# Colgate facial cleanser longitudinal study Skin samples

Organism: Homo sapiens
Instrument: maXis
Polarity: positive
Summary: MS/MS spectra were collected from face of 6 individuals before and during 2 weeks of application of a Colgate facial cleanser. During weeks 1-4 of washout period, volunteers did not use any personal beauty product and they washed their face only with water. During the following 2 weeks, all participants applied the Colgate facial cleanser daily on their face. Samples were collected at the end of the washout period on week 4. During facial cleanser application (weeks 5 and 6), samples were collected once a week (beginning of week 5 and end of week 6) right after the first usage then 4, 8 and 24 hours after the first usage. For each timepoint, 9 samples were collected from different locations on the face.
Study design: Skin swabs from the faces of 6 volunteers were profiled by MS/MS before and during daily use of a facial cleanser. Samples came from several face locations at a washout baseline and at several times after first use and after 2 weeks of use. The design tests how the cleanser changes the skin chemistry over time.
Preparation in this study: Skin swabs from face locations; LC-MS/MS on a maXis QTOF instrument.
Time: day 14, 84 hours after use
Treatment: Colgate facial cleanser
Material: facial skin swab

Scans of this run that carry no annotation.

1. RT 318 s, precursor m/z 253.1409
125.095 11
162.141 13
223.135 19
237.220 24
253.140 100

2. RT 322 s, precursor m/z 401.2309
89.056 10
107.069 100
164.081 7
187.026 64
205.035 10
261.240 68
262.242 9
322.283 6
341.198 43
342.201 19
343.203 7
361.176 6
379.182 10
381.185 6

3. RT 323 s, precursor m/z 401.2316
107.069 35
147.070 16
151.095 22
171.095 23
187.025 41
261.242 100
262.247 23
263.245 19
275.194 16
305.260 25
341.203 80
361.168 17
379.182 37
398.197 15

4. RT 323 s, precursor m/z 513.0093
98.985 7
206.982 100
207.985 7
282.988 33
284.984 9
358.999 24
360.989 14
362.997 6
435.010 17
435.994 5
437.004 27
439.002 6
511.009 9
513.009 24

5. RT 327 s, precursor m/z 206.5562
105.035 100
106.048 20
107.082 18
166.100 20
178.995 14

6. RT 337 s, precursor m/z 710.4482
304.249 100
305.252 19
327.250 62
328.250 13
329.255 5
407.203 22
408.211 6
710.449 25

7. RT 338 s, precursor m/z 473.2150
185.155 4
211.185 4
213.166 3
215.134 4
228.161 3
239.146 9
299.255 4
333.241 3
339.156 3
369.270 3
393.253 5
393.318 16
411.079 3
473.214 100

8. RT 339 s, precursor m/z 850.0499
254.970 5
300.924 5
319.930 5
320.915 6
403.207 6
543.967 9
563.960 7
583.973 6
584.967 5
655.966 6
675.988 18
808.002 100
809.005 28
850.054 41

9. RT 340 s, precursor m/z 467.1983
101.062 7
205.124 11
211.134 12
273.174 12
274.132 7
291.179 8
317.192 15
343.223 8
361.221 11
387.256 29
388.245 11
405.256 16
465.287 8
467.199 100

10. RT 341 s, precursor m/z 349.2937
89.058 100
113.091 24
119.089 19
133.082 38
177.116 17
187.144 13
193.119 23
195.121 68
199.207 15
261.172 15
269.157 16
288.272 25
333.158 18
347.209 21

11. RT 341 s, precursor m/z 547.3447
117.050 24
151.981 16
184.072 31
186.073 15
193.127 14
305.255 19
319.946 17
385.249 15
410.193 21
431.351 15
455.267 14
463.297 21
545.336 59
547.344 100

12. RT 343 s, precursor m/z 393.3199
89.063 18
103.075 8
133.085 36
136.921 10
155.180 12
177.112 33
185.092 9
221.142 19
239.153 22
263.166 8
291.097 11
369.024 9
369.135 10
393.316 100

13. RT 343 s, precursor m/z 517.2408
133.084 2
232.221 2
265.015 1
277.130 2
279.187 2
283.179 2
284.165 2
393.249 2
397.299 4
437.283 3
437.341 3
438.379 2
478.062 2
517.241 100

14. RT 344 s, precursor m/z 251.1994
91.056 73
97.100 79
121.104 100
135.119 42
137.096 65
156.974 58
187.143 62
215.173 32
228.096 48
233.194 53
235.208 52

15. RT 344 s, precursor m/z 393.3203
89.060 47
114.138 66
133.081 43
159.114 37
203.147 48
231.185 45
239.151 100
243.234 59
259.987 44
285.182 36
336.237 59
357.213 35
367.198 48
391.234 37

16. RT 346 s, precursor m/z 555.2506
104.109 3
159.121 3
177.114 3
189.042 6
207.049 3
233.069 7
273.171 5
277.093 6
317.200 3
387.244 3
431.265 7
475.297 23
476.304 8
555.252 100

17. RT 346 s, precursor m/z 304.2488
81.069 1
92.057 1
95.086 1
136.059 3
165.161 1
240.272 1
245.174 1
254.282 1
266.285 1
284.291 4
285.295 3
286.300 1
302.305 10
304.248 100

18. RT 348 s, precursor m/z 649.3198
107.088 2
177.111 7
243.234 2
267.174 2
297.236 19
377.193 8
378.199 3
529.372 9
530.366 2
531.366 3
569.422 36
570.432 11
571.432 3
649.318 100

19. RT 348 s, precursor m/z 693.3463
133.084 2
177.113 4
239.082 2
293.015 1
399.179 3
573.395 9
574.401 4
591.409 1
592.412 3
593.404 2
613.450 23
614.452 6
615.458 3
693.343 100

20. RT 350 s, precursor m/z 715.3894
107.090 8
279.940 11
296.292 54
297.296 35
304.235 20
399.359 34
401.357 9
418.333 9
421.347 100
422.343 23
461.659 9
524.168 10
635.429 43
636.442 26

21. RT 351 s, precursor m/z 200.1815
93.069 17
100.079 22
128.106 97
135.117 26
137.963 20
139.110 37
142.121 24
143.106 60
163.146 100
168.138 17
181.157 73
182.146 21
187.107 21
200.181 67

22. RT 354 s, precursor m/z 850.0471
236.957 4
245.943 4
299.924 4
319.933 4
359.949 3
563.963 7
655.976 4
675.981 14
696.000 3
808.003 100
809.000 19
809.978 3
850.049 29

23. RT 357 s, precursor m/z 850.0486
248.919 5
297.937 3
299.936 3
563.965 6
675.983 17
693.976 3
808.000 100
809.008 18
850.047 44

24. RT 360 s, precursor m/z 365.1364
95.083 60
173.016 62
177.110 100
209.106 48
229.158 42
273.222 84
324.285 81
329.250 51
333.272 44
336.887 61
347.149 45
347.241 72
361.181 29
363.246 44

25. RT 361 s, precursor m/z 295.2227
97.097 22
109.099 20
132.091 29
149.135 28
171.124 21
173.141 17
199.141 16
213.174 17
237.221 17
255.232 30
277.215 94
278.233 21
293.199 30
295.223 100

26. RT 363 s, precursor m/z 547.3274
109.068 8
115.961 8
133.082 16
195.126 8
199.120 10
239.146 10
257.250 16
283.172 9
407.338 30
451.366 41
452.354 10
452.390 8
468.385 100
469.393 38

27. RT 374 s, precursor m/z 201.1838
83.046 10
91.056 23
96.089 28
101.059 19
109.091 14
111.082 19
125.095 14
129.095 17
141.929 12
182.072 15
184.103 24
201.181 100

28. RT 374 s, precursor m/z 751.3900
111.117 6
235.136 9
283.030 5
305.178 6
365.116 8
371.331 6
373.117 5
379.172 5
413.171 6
631.451 12
632.446 10
650.438 6
671.488 12
751.391 100

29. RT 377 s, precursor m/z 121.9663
121.966 100
122.099 25

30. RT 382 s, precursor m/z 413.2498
113.064 16
114.080 25
135.114 16
187.146 15
251.237 47
269.241 46
310.282 25
353.263 22
354.267 22
363.195 17
379.158 15
396.255 16
397.286 15
413.249 100

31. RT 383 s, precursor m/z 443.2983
105.069 18
150.097 18
178.130 16
211.927 21
299.169 21
301.181 45
319.251 21
326.253 18
339.180 17
341.180 23
417.163 22
425.323 23
441.277 23
443.298 100

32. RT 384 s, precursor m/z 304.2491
95.085 4
97.097 6
109.103 3
122.103 6
172.127 4
211.200 7
222.235 6
263.067 4
269.164 3
270.239 5
284.263 4
285.238 15
286.236 5
304.247 100

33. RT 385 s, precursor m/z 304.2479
97.097 5
109.101 8
123.115 3
131.067 4
136.062 4
139.076 3
161.039 4
193.202 4
205.152 3
212.205 2
243.107 3
285.241 5
286.245 8
304.248 100

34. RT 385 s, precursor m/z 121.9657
81.069 6
102.064 2
103.955 7
121.966 100

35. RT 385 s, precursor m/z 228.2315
123.957 19
188.070 4
211.167 14
228.230 100

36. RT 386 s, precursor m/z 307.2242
95.087 23
160.118 8
163.141 15
167.118 10
189.163 9
193.122 13
193.155 12
209.148 15
259.179 13
287.257 10
291.227 12
305.210 22
305.254 24
307.222 100

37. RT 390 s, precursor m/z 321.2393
107.070 1
121.099 2
139.106 2
163.145 2
186.013 2
187.143 2
221.145 2
259.108 2
277.211 3
299.138 7
305.263 2
319.179 2
319.222 16
321.239 100

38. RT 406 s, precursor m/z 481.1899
153.109 5
158.972 5
167.049 6
175.150 6
179.003 9
257.180 5
331.206 11
357.208 8
375.215 12
401.233 100
402.237 27
403.239 9
479.275 5
481.190 50

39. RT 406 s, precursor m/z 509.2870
117.091 4
345.264 4
369.295 100
370.299 30
378.238 3
429.295 3
449.253 64
450.256 13
451.258 5
465.210 5
466.224 6
467.239 3
471.233 3

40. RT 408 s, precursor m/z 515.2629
95.088 1
133.089 3
195.124 2
237.223 1
239.151 13
240.154 3
383.184 3
395.314 1
411.303 1
435.371 5
436.368 2
473.245 1
513.347 4
515.264 100

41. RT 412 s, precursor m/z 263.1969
95.087 80
176.088 82
193.126 68
224.205 100

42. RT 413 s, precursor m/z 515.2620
133.094 1
221.134 1
239.150 4
347.211 1
347.248 1
358.244 1
395.313 3
411.307 1
435.367 16
436.325 1
436.374 5
455.307 1
513.355 10
515.260 100

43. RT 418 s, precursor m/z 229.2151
83.052 8
85.104 13
89.059 6
101.065 7
109.104 6
123.115 8
145.124 5
153.127 5
172.086 3
187.166 5
191.160 8
229.213 100

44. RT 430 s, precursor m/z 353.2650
109.103 86
183.139 100
201.022 71
203.018 80
230.136 90
256.260 64
263.237 58
297.175 87
308.163 91
309.202 67
311.285 60
329.164 65
330.161 86
331.294 58

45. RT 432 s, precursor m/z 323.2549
97.103 2
99.080 2
149.128 2
161.132 1
195.904 2
233.226 2
247.142 2
256.267 1
259.211 2
277.220 5
304.175 2
321.163 2
321.242 33
323.253 100

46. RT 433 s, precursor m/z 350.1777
123.121 8
183.013 7
189.006 8
215.033 8
239.240 7
250.070 7
307.135 15
309.143 8
313.268 18
326.158 8
327.163 100
328.159 24
331.283 12
332.280 8

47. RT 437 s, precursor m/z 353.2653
81.073 28
135.078 25
195.091 21
217.040 18
232.015 18
235.129 25
237.222 18
245.229 23
295.274 20
312.153 18
331.305 17
332.302 21
351.274 20
353.270 100

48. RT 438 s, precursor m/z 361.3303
89.062 45
107.072 14
123.044 8
125.136 8
133.086 22
135.102 8
151.096 100
168.158 8
215.068 9
254.221 10
255.261 10
301.209 10
318.177 12
322.240 12

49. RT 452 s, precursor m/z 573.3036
133.086 10
177.113 7
211.239 3
283.173 12
284.178 3
299.291 3
449.388 2
453.362 4
493.350 4
493.408 61
494.412 25
495.417 5
573.305 100

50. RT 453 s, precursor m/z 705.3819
239.082 1
361.185 1
361.269 1
585.434 7
586.436 3
587.440 1
605.447 1
625.424 1
625.478 1
705.381 100

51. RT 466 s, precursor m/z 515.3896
135.117 5
175.116 3
203.104 6
217.115 5
226.213 3
264.214 4
286.965 3
303.182 3
385.175 5
397.269 6
457.349 4
512.237 4
513.346 16
515.386 100

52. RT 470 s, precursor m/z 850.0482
248.916 9
299.932 7
411.942 8
437.189 6
439.339 11
471.946 6
543.967 9
563.954 7
583.961 7
675.976 11
806.533 7
807.991 100
809.000 25
850.055 27

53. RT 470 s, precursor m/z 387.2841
113.059 10
121.104 11
176.993 13
229.103 10
233.035 10
245.119 14
294.326 10
324.334 19
340.361 9
368.401 14
385.191 26
385.259 14
385.306 13
387.286 100

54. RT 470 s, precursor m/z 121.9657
100.950 3
102.039 3
103.954 9
121.966 100

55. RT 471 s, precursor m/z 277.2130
105.069 13
165.053 2
195.102 13
233.124 10
259.232 8
275.275 10
277.214 100

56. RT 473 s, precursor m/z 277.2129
207.135 9
232.121 10
258.249 3
277.211 100

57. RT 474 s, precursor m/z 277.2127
91.051 8
99.117 17
153.042 8
185.118 10
189.125 10
215.172 12
277.217 100

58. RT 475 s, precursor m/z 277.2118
260.183 100

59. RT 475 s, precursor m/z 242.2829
95.082 6
97.103 6
107.081 10
135.099 11
139.111 20
184.147 8
206.209 10
215.198 100
216.200 14

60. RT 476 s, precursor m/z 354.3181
107.078 34
121.067 29
121.103 26
125.128 20
265.249 19
307.248 19
313.284 27
331.297 100
332.297 24
333.303 25
337.318 26
349.312 23
352.297 30
354.317 58
